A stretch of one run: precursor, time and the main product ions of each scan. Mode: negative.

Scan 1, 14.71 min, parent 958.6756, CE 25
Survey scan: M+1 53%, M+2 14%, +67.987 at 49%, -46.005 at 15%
112.9849 (100), 331.5117 (7), 566.4763 (6), 83.0609 (6), 90.2108 (6)

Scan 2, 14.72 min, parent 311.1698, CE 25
174.9559 (100), 311.1692 (20), 146.9607 (9), 242.9441 (3)

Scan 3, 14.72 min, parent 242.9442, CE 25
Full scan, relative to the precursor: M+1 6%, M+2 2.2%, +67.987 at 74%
174.9558 (100), 146.9608 (26)

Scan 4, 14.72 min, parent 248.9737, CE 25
112.9849 (100), 248.9739 (91), 180.9104 (4)

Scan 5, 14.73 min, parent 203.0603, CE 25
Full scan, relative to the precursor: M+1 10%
161.0129 (100), 203.0606 (24), 114.9381 (9), 118.9655 (9), 160.8920 (6), 158.9977 (4), 156.9986 (4), 201.0447 (3)

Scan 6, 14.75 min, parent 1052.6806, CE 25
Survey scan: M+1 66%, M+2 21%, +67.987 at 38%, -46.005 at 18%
112.9849 (100), 214.0106 (8), 180.9721 (7), 100.9107 (3), 106.9468 (3), 585.4304 (3)

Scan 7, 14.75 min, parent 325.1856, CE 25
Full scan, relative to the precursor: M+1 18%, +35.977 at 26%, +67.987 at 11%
325.1846 (100), 189.0081 (23), 146.9602 (5), 104.9524 (3), 256.8594 (3), 112.9661 (3), 126.9034 (3), 267.0473 (3), 222.7694 (2), 85.9488 (2), 144.9030 (2)

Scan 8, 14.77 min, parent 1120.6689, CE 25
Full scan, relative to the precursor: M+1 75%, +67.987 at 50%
112.9849 (100), 180.9734 (11), 215.2006 (9), 248.9605 (7), 100.0805 (5), 160.0738 (5)

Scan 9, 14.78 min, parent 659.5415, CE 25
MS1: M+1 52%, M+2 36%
304.6355 (100), 145.8884 (96), 359.5592 (89), 75.2645 (76)

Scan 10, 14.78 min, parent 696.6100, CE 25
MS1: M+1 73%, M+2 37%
650.6415 (100), 502.2511 (64), 95.8192 (58)

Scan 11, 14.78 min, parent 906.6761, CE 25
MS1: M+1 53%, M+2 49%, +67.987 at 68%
281.2496 (100), 856.6790 (37), 367.3607 (28), 303.2352 (11), 281.2823 (7), 255.2314 (6), 395.3909 (5), 592.4431 (5), 204.9557 (5), 298.0772 (4), 547.3087 (4)

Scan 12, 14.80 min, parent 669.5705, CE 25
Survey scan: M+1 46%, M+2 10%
623.6167 (100), 301.9484 (98), 576.4133 (61), 118.0244 (60), 95.9718 (54), 150.8649 (54)

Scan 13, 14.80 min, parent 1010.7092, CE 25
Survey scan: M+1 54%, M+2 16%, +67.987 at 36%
112.9849 (100), 301.9095 (5), 281.2489 (4), 211.0730 (4), 506.7970 (4)

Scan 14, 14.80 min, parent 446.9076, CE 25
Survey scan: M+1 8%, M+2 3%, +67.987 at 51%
174.9558 (100), 242.9442 (39), 224.2216 (4), 80.1439 (4), 225.4857 (3)

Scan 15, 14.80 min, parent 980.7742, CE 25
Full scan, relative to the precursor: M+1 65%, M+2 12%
281.2496 (100), 980.7692 (26), 253.2175 (16), 255.2347 (10), 112.9852 (8), 283.2656 (5), 436.3945 (4), 95.0179 (4), 146.8839 (4), 573.7078 (3), 166.9642 (3), 76.9526 (3), 82.9904 (3)

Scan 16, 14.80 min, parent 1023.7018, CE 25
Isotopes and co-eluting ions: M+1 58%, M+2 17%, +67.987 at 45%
112.9849 (100), 180.9726 (14), 827.7028 (11), 281.2475 (4), 216.1512 (4)

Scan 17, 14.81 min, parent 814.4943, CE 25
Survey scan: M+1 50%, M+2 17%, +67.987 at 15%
281.2492 (100), 457.2262 (77), 814.4926 (51), 190.9648 (29), 427.2157 (26), 383.2270 (24), 267.2346 (22), 769.4913 (17), 130.0659 (15), 629.0713 (14), 127.1563 (14), 513.8398 (14), 504.8307 (13), 100.8981 (13)

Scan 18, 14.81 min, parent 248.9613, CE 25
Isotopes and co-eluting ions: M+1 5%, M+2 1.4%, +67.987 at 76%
112.9849 (100), 180.9103 (3)

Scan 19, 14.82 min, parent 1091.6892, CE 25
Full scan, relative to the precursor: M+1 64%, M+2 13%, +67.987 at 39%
112.9850 (100), 180.9724 (11), 248.9606 (9), 301.9474 (6), 781.3235 (4), 84.9656 (4), 694.9590 (4), 457.3122 (4), 408.2248 (3)

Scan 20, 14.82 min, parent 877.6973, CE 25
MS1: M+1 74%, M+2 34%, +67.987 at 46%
827.7045 (100), 168.0426 (14), 301.9003 (7), 78.9582 (7), 696.0549 (5), 427.2329 (5), 103.0556 (4), 167.9993 (4), 614.8071 (4), 283.3453 (4), 124.1183 (4)

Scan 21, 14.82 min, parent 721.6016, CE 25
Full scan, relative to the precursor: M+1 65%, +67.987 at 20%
170.1052 (100), 593.4313 (94), 187.1651 (78), 531.7474 (78), 661.0521 (75), 84.9551 (67)

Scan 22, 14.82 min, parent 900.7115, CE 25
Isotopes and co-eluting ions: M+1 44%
840.6889 (100), 307.2655 (81), 112.9850 (77), 279.2336 (47), 281.2496 (40), 365.3447 (37), 592.1834 (31), 132.0928 (29), 693.6025 (29)

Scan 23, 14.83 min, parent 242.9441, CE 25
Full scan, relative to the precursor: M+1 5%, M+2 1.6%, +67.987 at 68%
174.9559 (100), 146.9608 (26)

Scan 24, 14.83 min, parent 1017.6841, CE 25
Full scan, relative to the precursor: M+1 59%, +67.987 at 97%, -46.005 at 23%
174.9558 (100), 146.9604 (25), 311.4236 (6), 949.6584 (5), 82.6228 (5), 321.4258 (5), 398.6119 (5), 275.5165 (5), 180.3540 (5), 81.2192 (4)

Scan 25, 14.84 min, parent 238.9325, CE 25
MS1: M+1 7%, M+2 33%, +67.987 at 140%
102.9561 (100), 112.9847 (7), 195.1384 (4), 223.0284 (4)

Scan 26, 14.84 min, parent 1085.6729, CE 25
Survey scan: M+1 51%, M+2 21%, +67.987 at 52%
174.9560 (100), 281.2492 (21), 327.2341 (15), 242.9450 (11), 301.9437 (9), 504.4171 (5), 427.7848 (5), 309.1549 (5), 146.9225 (5), 187.2340 (5), 103.9856 (4)

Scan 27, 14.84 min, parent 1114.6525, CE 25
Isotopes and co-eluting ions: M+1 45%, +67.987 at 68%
174.9560 (100), 146.9610 (16), 242.9437 (15), 708.9664 (8), 956.7701 (8)

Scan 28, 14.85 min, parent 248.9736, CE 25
112.9849 (100), 248.9739 (78), 180.9098 (3)

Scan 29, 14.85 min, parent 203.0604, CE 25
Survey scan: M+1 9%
161.0130 (100), 203.0603 (23), 114.9380 (12), 118.9656 (9), 156.9990 (6), 160.8932 (5), 158.9971 (3)

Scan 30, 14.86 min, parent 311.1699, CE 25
174.9559 (100), 311.1691 (19), 146.9607 (10), 242.9442 (3)

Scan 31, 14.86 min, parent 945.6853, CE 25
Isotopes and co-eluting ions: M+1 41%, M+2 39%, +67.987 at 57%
102.9560 (100), 827.6953 (14), 885.7081 (10), 282.2527 (8), 197.1719 (7)

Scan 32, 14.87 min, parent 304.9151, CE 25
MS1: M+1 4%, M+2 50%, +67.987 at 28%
174.9559 (100), 146.9607 (15)

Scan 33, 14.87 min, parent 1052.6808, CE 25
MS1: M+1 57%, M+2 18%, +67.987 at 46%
112.9849 (100), 180.9730 (8)

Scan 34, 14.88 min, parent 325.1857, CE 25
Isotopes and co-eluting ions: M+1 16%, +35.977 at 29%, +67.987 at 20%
325.1850 (100), 189.0080 (27), 146.9601 (5), 104.9532 (4), 301.9479 (4), 322.2856 (3), 187.2290 (3), 97.0014 (2), 101.0730 (2), 296.2733 (2)

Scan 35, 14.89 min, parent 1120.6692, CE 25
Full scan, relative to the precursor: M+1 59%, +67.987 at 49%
112.9849 (100), 180.9730 (10), 621.9281 (5), 100.8522 (5), 320.9518 (4)

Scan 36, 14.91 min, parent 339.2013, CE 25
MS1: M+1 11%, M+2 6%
339.2007 (100), 203.9373 (8), 112.9847 (6), 134.9760 (5), 202.9634 (5), 158.9280 (4), 224.9893 (4), 114.9378 (3), 78.9079 (3)

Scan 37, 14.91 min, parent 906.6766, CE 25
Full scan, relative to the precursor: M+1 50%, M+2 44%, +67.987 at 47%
281.2496 (100), 856.6854 (37), 367.3571 (26), 303.2357 (21), 253.2187 (16), 395.3914 (15), 405.1025 (14), 642.6403 (14), 375.0731 (12), 99.8928 (11), 80.9983 (11), 180.0552 (10)

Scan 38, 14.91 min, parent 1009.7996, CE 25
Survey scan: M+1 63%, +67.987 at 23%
949.7815 (100), 281.2505 (89), 667.5204 (72), 112.9848 (27), 168.0426 (27), 560.2191 (13), 457.9231 (12), 168.9351 (12), 403.9820 (11), 228.0323 (10)

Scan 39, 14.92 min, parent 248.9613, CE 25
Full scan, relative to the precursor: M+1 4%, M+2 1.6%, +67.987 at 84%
112.9849 (100), 180.9107 (4)

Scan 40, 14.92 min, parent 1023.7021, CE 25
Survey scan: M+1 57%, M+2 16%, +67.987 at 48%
112.9849 (100), 827.7055 (10), 180.9731 (9), 572.7081 (3)

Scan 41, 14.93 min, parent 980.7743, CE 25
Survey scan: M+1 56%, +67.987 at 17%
281.2493 (100), 980.7714 (67), 253.2192 (48), 283.2657 (34), 279.2345 (31), 255.2335 (16), 112.9849 (15), 102.9558 (14), 583.3834 (12), 212.1102 (11), 100.1262 (11), 895.7787 (11)

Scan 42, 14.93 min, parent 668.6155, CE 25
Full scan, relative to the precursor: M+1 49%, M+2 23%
217.8343 (100), 365.1616 (77), 153.1801 (77), 425.4773 (77)

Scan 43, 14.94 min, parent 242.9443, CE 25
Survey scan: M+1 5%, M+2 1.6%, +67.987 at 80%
174.9559 (100), 146.9607 (26)

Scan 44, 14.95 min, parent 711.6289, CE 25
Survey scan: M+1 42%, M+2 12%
206.0584 (100), 256.1847 (97), 204.9711 (91), 191.8100 (87)

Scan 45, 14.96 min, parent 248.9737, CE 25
112.9849 (100), 248.9740 (69), 180.9109 (4)

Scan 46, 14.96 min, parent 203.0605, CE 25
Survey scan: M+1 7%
161.0129 (100), 203.0602 (28), 118.9655 (10), 114.9380 (9), 156.9986 (5), 160.8927 (4), 158.9972 (3), 175.0644 (3)

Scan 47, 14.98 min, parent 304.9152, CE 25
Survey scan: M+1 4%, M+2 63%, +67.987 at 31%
174.9559 (100), 146.9608 (15)

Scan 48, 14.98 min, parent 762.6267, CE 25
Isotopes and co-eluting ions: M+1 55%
112.9850 (100), 253.2173 (22), 255.2336 (18), 215.9958 (17), 145.1568 (10), 702.5498 (9), 252.3120 (8)

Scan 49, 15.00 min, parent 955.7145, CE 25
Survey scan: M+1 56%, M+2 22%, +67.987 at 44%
112.9850 (100), 827.7032 (9), 281.2485 (8), 444.8893 (4), 240.8762 (4), 257.7993 (4), 471.0075 (4), 81.9371 (4)

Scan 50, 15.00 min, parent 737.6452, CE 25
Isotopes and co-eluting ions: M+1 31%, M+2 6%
215.7851 (100), 201.5532 (84), 534.2692 (74), 79.4983 (60), 178.4347 (59), 103.1984 (58), 154.5011 (56), 81.2137 (54)

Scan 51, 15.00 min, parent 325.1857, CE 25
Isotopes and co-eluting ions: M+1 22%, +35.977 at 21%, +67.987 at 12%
325.1851 (100), 189.0083 (31), 301.9039 (5), 146.9606 (5), 104.9528 (4), 80.9287 (3), 102.9558 (3), 84.0083 (2), 151.8054 (2)

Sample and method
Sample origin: Homo sapiens
Acquired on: ABI Sciex 6600 TripleTOF
Strain: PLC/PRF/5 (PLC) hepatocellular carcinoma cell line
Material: Cultured cells
Genotype: circLARP2 knockout
Sample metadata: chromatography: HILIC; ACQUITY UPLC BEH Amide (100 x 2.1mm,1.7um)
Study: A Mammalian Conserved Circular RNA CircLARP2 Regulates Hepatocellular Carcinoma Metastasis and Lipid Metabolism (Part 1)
